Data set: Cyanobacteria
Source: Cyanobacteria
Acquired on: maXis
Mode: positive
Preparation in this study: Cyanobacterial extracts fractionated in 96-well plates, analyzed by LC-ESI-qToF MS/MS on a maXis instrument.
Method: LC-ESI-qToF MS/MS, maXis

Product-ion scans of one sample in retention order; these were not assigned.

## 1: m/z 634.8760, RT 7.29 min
619.284 43
587.264 41
578.292 24
561.282 26
560.270 34
559.270 100
473.239 30
430.915 59
362.924 58
226.952 58

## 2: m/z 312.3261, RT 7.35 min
312.324 100
310.304 14
255.856 7
239.236 6
226.961 7
201.099 6
174.935 6
158.958 7
146.095 6

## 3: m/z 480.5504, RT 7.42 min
480.549 100
463.410 10
453.213 6
439.315 6
439.146 7
393.377 6
355.315 7
305.195 7
297.326 6
227.026 6

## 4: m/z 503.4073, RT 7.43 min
503.407 100
501.372 13
500.502 9
472.774 11
437.359 12
435.176 9
421.301 9
320.869 25
185.896 9
108.088 11

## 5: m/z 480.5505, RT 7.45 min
480.551 100
478.529 9
477.273 5
439.322 5
419.290 7
270.319 6
267.200 6
226.951 5
226.253 5
197.155 7

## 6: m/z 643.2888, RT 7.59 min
643.289 100
540.241 4
509.338 4
505.885 4
447.927 4
375.210 4
359.216 4
299.130 4
226.952 11
128.085 4

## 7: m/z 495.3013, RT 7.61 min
495.302 100
492.550 1
482.505 1
469.970 1
362.930 1
271.318 1
270.315 2
242.283 1
226.953 3
158.965 1

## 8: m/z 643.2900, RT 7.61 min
643.291 100
640.952 2
640.396 2
540.232 1
528.206 1
527.203 2
484.255 2
301.218 1
301.172 1
226.944 2

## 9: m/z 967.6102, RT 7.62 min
967.612 19
643.297 7
497.312 9
496.584 9
496.305 22
495.568 48
495.300 100
494.566 87
374.217 6
226.953 16

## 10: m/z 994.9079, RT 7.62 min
796.776 8
643.281 8
525.603 12
524.605 13
523.606 50
522.600 100
430.914 9
362.924 11
294.936 13
226.951 22

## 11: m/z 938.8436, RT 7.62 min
935.644 11
566.898 11
468.546 14
467.538 39
466.533 100
430.917 11
362.928 11
352.824 10
320.868 11
226.954 40

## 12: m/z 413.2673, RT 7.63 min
413.267 100
411.468 5
410.469 18
393.383 3
371.300 4
302.147 3
301.226 3
301.143 6
248.001 3
146.139 4

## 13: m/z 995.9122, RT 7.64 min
765.795 8
643.287 8
525.615 12
524.592 13
523.596 46
522.595 100
367.319 6
357.208 6
226.956 15
145.085 6

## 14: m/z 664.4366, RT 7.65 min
664.439 100
662.460 12
662.314 9
661.487 25
561.337 9
387.104 10
362.926 14
321.866 11
277.181 13
226.950 27

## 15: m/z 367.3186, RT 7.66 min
367.319 100
352.356 3
342.844 3
301.198 4
301.076 3
256.310 4
252.875 6
220.249 4
160.965 4
142.087 3

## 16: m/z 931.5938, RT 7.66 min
931.599 100
654.297 23
653.292 21
607.257 37
594.277 24
593.276 22
566.246 20
565.244 41
503.249 20
226.952 20

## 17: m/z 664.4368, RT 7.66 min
664.437 100
662.458 16
498.905 8
430.913 8
397.234 9
367.326 9
362.924 12
226.951 15
158.962 8
97.072 9

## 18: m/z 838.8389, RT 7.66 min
702.871 30
657.913 12
634.873 19
567.910 15
566.887 39
495.306 14
430.916 14
362.922 23
226.953 100
158.965 35

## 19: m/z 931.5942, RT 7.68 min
931.596 100
885.544 28
654.300 27
653.300 45
607.262 35
594.282 27
593.279 63
565.243 57
521.255 21
226.951 23

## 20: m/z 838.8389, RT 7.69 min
835.591 12
770.869 15
702.859 18
634.879 20
566.889 43
430.921 26
362.931 19
294.938 11
226.954 100
158.962 32

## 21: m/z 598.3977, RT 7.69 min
598.398 100
596.611 6
596.425 8
595.477 8
579.631 5
566.887 10
465.226 6
430.917 16
294.942 5
226.952 12

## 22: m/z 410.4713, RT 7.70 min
410.471 100
408.247 5
371.155 7
369.872 5
301.134 5
285.807 5
257.034 7
233.845 7
158.969 5
123.116 7

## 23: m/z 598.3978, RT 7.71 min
598.397 100
596.448 5
595.939 8
465.228 8
430.914 9
381.285 5
362.925 13
229.082 5
226.950 24
158.961 8

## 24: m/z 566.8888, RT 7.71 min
564.620 10
564.264 10
493.276 11
430.920 24
362.925 32
310.325 10
294.939 12
226.951 100
158.963 40
58.994 10

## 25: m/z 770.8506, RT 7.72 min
702.873 15
634.875 18
567.907 10
566.888 34
498.902 14
432.930 12
430.913 26
362.927 21
226.952 100
158.963 14

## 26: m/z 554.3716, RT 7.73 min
554.370 100
552.801 5
552.385 5
551.883 5
551.623 6
543.876 4
362.922 4
358.775 4
352.907 5
226.953 12

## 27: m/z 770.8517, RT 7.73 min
768.494 9
702.853 12
566.882 24
498.902 55
430.911 21
362.924 15
227.958 11
226.951 100
158.962 21
92.982 10

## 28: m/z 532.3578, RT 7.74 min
532.359 100
530.377 13
529.397 9
503.083 10
430.906 11
362.923 10
295.055 8
226.951 20
179.070 9
158.964 10

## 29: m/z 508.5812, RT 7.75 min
508.581 100
473.276 5
464.524 4
314.263 4
311.338 4
306.988 5
305.254 5
294.946 4
256.300 9
158.961 4

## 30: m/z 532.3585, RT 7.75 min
532.360 100
530.522 4
529.549 4
521.872 4
495.307 5
400.214 4
362.927 7
284.331 5
226.952 15
158.961 6

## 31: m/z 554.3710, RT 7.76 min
554.370 100
551.875 6
551.631 9
543.383 7
488.772 6
477.350 6
362.926 8
352.898 8
226.954 12
105.074 8

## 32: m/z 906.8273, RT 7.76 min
770.863 18
702.867 21
634.877 22
566.892 15
498.909 12
430.908 18
362.927 29
294.936 12
226.952 100
158.967 15

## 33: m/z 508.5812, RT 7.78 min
508.582 100
506.564 6
505.341 3
492.570 3
420.877 3
351.200 3
286.318 4
232.143 5
188.098 4
151.074 4

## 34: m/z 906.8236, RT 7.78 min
903.578 16
770.854 23
634.871 22
566.885 15
522.587 17
430.913 32
362.923 20
294.940 16
226.952 100
158.964 16

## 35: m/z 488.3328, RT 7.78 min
488.332 100
485.351 9
477.860 8
420.725 8
403.122 6
216.921 7
210.110 6
184.899 7
177.118 6
166.088 6

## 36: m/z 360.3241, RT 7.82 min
360.323 100
358.353 5
358.221 5
350.946 6
335.283 6
280.184 5
233.190 6
227.952 4
226.953 27
158.963 37

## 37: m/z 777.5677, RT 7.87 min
777.572 100
775.893 13
634.893 10
522.595 12
510.871 10
474.892 10
447.889 10
381.303 11
226.952 15
158.963 11

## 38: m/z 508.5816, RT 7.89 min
508.580 100
506.763 3
506.552 4
476.811 2
476.302 2
306.899 4
283.327 3
254.140 2
226.949 4
136.092 3

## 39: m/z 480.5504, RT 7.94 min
480.551 100
478.527 5
478.422 3
441.297 3
440.153 4
425.311 3
381.324 3
366.870 3
256.302 4
228.269 3

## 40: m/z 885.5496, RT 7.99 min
885.556 100
868.530 35
867.535 32
594.279 49
593.274 74
592.266 35
561.256 19
533.255 84
466.539 28
226.952 25

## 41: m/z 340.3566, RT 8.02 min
340.358 100
338.824 4
338.341 23
321.318 4
237.232 5
201.861 5
155.019 4
128.108 6
114.092 4

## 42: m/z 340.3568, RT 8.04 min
340.358 100
338.341 10
315.992 2
303.304 2
263.129 2
255.279 2
254.284 2
240.101 2
95.086 2
88.097 2

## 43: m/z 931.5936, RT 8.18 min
931.591 100
654.299 12
653.292 18
607.251 21
593.276 27
566.273 14
566.244 12
565.241 35
521.247 21
226.952 26

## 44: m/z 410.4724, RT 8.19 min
410.467 100
399.617 6
214.250 7

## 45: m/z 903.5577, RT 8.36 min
903.560 17
838.875 14
770.846 24
702.853 17
634.878 21
498.899 14
362.926 59
294.938 27
226.952 100
158.963 14

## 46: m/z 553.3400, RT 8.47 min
553.340 8
551.624 7
550.626 12
499.282 9
498.283 41
497.279 100
472.368 9
441.218 13
226.949 9
158.963 8

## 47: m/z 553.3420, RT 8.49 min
550.624 5
499.282 6
498.281 34
497.278 100
442.226 6
441.218 12

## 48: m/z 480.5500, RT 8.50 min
480.550 100
437.221 4
415.857 3
413.303 3
279.156 3
277.174 4
276.936 4
228.266 3
216.080 5
184.896 3

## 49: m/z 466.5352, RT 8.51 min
466.535 100
434.210 4
362.922 4
258.273 4
227.960 4
226.956 17
214.250 4
185.899 5
169.118 5
128.956 4

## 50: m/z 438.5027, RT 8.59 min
438.504 100
357.160 5
356.953 6
352.873 5
333.238 5
306.205 5
301.186 5
172.121 10
137.097 6
114.087 5

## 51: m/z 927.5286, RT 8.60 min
927.529 54
653.297 100
607.246 66
594.274 46
593.272 87
571.234 42
566.282 49
565.243 91
544.205 41
503.243 77

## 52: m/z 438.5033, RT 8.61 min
438.504 100
436.500 6
371.151 4
339.267 5
327.886 4
301.200 5
214.253 4
173.020 6
149.902 4

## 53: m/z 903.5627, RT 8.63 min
903.559 59
901.556 19
838.841 21
702.866 18
634.870 31
625.265 20
566.891 18
430.916 39
362.926 32
226.951 100

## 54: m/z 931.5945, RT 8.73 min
931.602 100
799.550 13
654.300 21
653.306 22
608.253 14
607.254 21
593.279 49
565.247 43
537.228 15
521.250 16

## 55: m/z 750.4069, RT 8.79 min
748.850 16
746.855 13
712.375 14
711.382 43
710.381 43
709.383 100
494.572 11
430.910 12
226.953 15
158.964 12

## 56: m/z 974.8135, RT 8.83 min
906.843 14
838.837 12
770.850 18
702.862 24
498.894 17
438.496 12
430.914 15
362.928 42
294.938 20
226.953 100

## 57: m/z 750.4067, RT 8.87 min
713.384 5
712.379 19
711.379 35
710.383 58
709.378 100
695.350 4
693.349 5
226.954 5

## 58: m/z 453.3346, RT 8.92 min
453.335 100
451.364 6
424.277 5
383.312 9
362.923 5
320.865 6
234.948 5
189.046 5
188.040 8
187.037 61

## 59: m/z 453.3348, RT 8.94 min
453.334 100
320.861 3
261.027 2
226.952 2
188.042 5
187.036 46

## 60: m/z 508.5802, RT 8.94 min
508.579 100
506.565 4
502.445 4
435.745 4
306.891 4
268.163 4
259.137 4
257.273 4
256.258 6
107.964 5
